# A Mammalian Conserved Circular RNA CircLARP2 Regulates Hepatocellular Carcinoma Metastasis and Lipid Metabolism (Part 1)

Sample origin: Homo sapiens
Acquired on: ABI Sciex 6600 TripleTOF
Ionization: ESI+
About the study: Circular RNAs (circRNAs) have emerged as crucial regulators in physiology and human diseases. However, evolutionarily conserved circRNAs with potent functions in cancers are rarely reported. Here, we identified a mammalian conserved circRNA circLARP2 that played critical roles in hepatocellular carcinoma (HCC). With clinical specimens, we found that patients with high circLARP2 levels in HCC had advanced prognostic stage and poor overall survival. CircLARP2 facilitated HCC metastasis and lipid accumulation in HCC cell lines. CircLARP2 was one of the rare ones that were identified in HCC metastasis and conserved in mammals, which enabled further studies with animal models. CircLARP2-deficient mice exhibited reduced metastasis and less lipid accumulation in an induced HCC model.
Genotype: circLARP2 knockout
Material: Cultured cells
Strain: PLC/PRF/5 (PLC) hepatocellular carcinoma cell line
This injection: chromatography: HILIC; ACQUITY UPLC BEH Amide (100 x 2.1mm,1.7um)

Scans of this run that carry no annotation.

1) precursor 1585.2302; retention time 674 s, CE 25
86.0969 4
184.0730 100
185.0766 6
746.6046 7
747.6080 6
838.6307 3
839.6336 4
1585.2325 4

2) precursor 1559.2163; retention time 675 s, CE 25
86.0968 4
184.0730 100
185.0766 6
746.6044 7
747.6079 6
812.6150 3
813.6185 4
1559.2169 4

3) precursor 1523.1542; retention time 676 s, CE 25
86.0968 4
184.0730 100
185.0766 12
186.0776 4
746.6045 8
747.6081 9

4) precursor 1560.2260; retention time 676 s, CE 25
86.0968 4
184.0729 100
185.0765 10
746.6044 4
747.6084 5
813.6191 3
1560.2109 4

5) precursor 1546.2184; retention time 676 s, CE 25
86.0968 4
184.0729 100
746.6041 11
800.6148 6
1546.2157 4

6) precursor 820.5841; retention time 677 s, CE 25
86.0968 4
184.0729 100
679.5652 8

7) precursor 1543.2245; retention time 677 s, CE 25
86.0968 4
184.0729 100
185.0765 6
746.6046 5
747.6080 5
796.6188 5
797.6230 5
1543.2208 4

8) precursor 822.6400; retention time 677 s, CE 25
86.0968 4
184.0730 100
822.6336 6

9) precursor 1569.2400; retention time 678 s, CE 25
86.0968 4
184.0729 100
185.0765 7
746.6043 3
747.6076 3
772.6204 3
797.6232 3
822.6329 3
823.6366 4
1569.2340 4

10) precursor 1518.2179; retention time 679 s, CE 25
86.0968 3
184.0729 100
746.6039 12
772.6195 12
1518.2163 4

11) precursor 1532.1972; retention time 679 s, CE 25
86.0968 4
184.0729 100
746.6042 9
772.6196 4
786.5994 5
1532.1989 4

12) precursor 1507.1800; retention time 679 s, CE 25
86.0968 3
184.0729 100
185.0765 7
746.6042 7
747.6076 7
760.5848 4
761.5875 4
1507.1840 5

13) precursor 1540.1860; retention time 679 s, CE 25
86.0968 10
146.9815 8
184.0730 100
198.0886 4
563.5388 4
589.5546 4
611.5355 3
709.5133 16
735.5284 15
746.6043 7
768.5864 22
770.6024 4
794.6022 24
796.6181 5
1540.1998 5

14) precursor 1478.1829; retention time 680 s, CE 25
86.0968 3
184.0729 100
732.5882 7
746.6041 15
1478.1837 4

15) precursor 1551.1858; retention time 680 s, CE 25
86.0968 6
184.0730 100
185.0765 8
198.0886 3
746.6067 3
747.6074 3
772.6196 8
773.6234 7

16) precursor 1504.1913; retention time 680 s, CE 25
86.0968 4
184.0729 100
198.0885 3
732.5878 5
746.6048 4
772.6196 10
1504.1938 5

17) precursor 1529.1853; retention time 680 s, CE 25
86.0968 8
184.0729 100
185.0765 6
198.0887 7
746.6047 4
768.5860 3
796.6192 3
1529.1865 5

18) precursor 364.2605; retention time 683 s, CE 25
266.2837 84
364.2601 100

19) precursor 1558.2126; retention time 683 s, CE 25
86.0968 4
184.0730 100
746.6050 6
772.6201 4
1558.2137 4

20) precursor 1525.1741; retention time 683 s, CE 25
86.0969 5
146.9815 3
184.0730 100
185.0766 8
746.6075 8
747.6092 7

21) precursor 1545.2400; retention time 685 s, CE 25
86.0968 4
184.0730 100
185.0766 8
772.6200 9
773.6240 9
1545.2301 4

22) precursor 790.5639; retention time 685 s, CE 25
86.0969 4
184.0730 100
185.0766 21
186.0776 9
385.2732 6
605.5493 25

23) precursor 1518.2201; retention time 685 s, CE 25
86.0968 4
184.0729 100
746.6044 10
772.6197 10
1518.2148 4

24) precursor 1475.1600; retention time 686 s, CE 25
184.0730 100
185.0765 7
629.5481 3
630.5526 7
631.5558 6
772.6210 11
773.6255 12

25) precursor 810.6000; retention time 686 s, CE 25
86.0968 4
184.0729 100

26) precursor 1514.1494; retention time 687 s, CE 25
86.0968 3
184.0729 100
812.6154 19

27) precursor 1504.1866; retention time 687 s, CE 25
86.0968 3
184.0729 100
361.2728 4
746.6048 9
758.6036 4
772.6203 4
1504.1985 4

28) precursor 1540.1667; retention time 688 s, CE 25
184.0730 100
629.5488 9
770.6011 3
812.6155 4
838.6321 9

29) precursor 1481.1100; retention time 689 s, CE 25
81.0703 4
86.0968 3
95.0858 4
184.0729 100
185.0766 7
204.0864 4
339.2889 36
340.2923 12
361.2729 19
362.2763 6
364.2603 7
387.2886 26
388.2921 11
390.2754 8
392.2914 19
393.2950 6
637.5541 3
638.5581 3
734.6060 6
735.6085 5
746.6060 6
747.6084 6

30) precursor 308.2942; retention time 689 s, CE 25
308.2940 100

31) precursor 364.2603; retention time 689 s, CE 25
266.2837 73
364.2602 100

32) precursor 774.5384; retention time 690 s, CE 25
184.0729 100
185.0765 16
186.0775 6

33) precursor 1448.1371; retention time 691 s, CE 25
184.0729 100
603.5341 3
604.5367 5
746.6123 22

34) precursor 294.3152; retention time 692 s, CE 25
84.0812 1
294.3147 100

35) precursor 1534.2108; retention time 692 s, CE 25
86.0968 3
184.0730 100
746.6044 8
772.6197 4
788.6149 5
1534.2123 4

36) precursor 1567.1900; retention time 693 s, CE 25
86.0968 3
184.0729 100
185.0765 6
788.6152 7
789.6173 7

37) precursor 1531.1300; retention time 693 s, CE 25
86.0968 3
184.0729 100
185.0766 5
361.2730 9
362.2763 3
387.2885 13
388.2925 5
392.2918 10

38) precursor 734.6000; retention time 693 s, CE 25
184.0729 100
734.6041 5

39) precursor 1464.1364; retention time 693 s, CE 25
184.0729 100
762.5993 21

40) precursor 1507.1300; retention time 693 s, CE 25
86.0968 3
184.0729 100
185.0766 7
339.2890 10
340.2917 3
387.2886 13
388.2919 5
390.2761 4
392.2917 5

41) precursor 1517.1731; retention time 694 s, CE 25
184.0729 100
185.0765 6
788.6143 10
789.6183 10

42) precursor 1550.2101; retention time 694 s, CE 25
86.0968 3
184.0729 100
762.5994 11
788.6146 11
1550.2100 5

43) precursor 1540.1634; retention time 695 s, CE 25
86.0969 3
146.9816 3
184.0729 100
762.5995 4
788.6148 19
811.6008 3

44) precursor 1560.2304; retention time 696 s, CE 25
86.0968 4
184.0729 100
772.6199 11
788.6147 6
1560.2272 4

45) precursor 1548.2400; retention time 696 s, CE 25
86.0968 4
184.0729 100
185.0766 4
760.6145 6
788.6148 5
1548.2229 3

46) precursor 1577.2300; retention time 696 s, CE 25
86.0968 4
184.0728 100
185.0764 6
788.6146 10
789.6179 10
1577.2274 4

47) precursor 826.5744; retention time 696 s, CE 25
86.0968 5
162.9554 5
184.0729 100
767.4966 5

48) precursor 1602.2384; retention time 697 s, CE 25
86.0968 4
184.0728 100
788.6146 10
814.6302 10
1602.2379 3

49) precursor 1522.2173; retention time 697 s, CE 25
86.0968 3
184.0729 100
185.0766 4
734.6036 8
788.6148 5
1522.2092 4

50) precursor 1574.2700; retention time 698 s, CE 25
86.0968 4
184.0729 100
185.0765 6
788.6151 4
789.6182 3

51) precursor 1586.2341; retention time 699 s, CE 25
86.0968 4
184.0730 100
185.0766 5
772.6201 5
788.6151 4
798.6335 5
1586.2389 4

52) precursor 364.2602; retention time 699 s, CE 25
266.2837 81
364.2602 100

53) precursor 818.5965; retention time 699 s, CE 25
86.0968 5
184.0729 100
185.0764 33
186.0774 32
187.0807 7
633.5800 14

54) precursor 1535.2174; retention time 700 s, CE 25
86.0968 3
184.0729 100
185.0766 7
746.6039 7
747.6078 7
788.6146 4
789.6181 5
1535.2157 4

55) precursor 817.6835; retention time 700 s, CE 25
86.0969 4
184.0729 100
185.0765 32
186.0775 21

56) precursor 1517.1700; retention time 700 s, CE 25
184.0729 100
185.0765 5
788.6144 11
789.6180 13

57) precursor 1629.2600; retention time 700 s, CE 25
86.0968 4
184.0728 100
185.0765 6
814.6304 12
815.6335 12
1629.2590 4

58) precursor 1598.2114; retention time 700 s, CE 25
86.0968 18
146.9815 34
184.0730 55
198.0885 6
605.5493 14
627.5310 47
751.5233 42
784.6147 3
802.6296 3
810.5966 100
1598.2092 8

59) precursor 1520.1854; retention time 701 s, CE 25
86.0969 3
184.0729 100
185.0766 4
732.5848 5
788.6144 8
1520.1929 3

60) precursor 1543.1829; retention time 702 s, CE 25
184.0729 100
185.0765 6
308.0652 3
788.6146 6
789.6176 6
814.6296 5
815.6343 6

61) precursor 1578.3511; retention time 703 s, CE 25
86.0969 5
184.0727 100
185.0764 12
788.6157 4
789.6188 8
790.6224 4

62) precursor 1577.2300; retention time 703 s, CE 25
86.0968 4
184.0729 100
185.0766 6
788.6149 13
789.6183 13
1577.2271 5

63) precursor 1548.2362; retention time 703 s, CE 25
86.0968 3
184.0729 100
185.0765 4
760.6158 6
788.6148 6
1548.2230 3
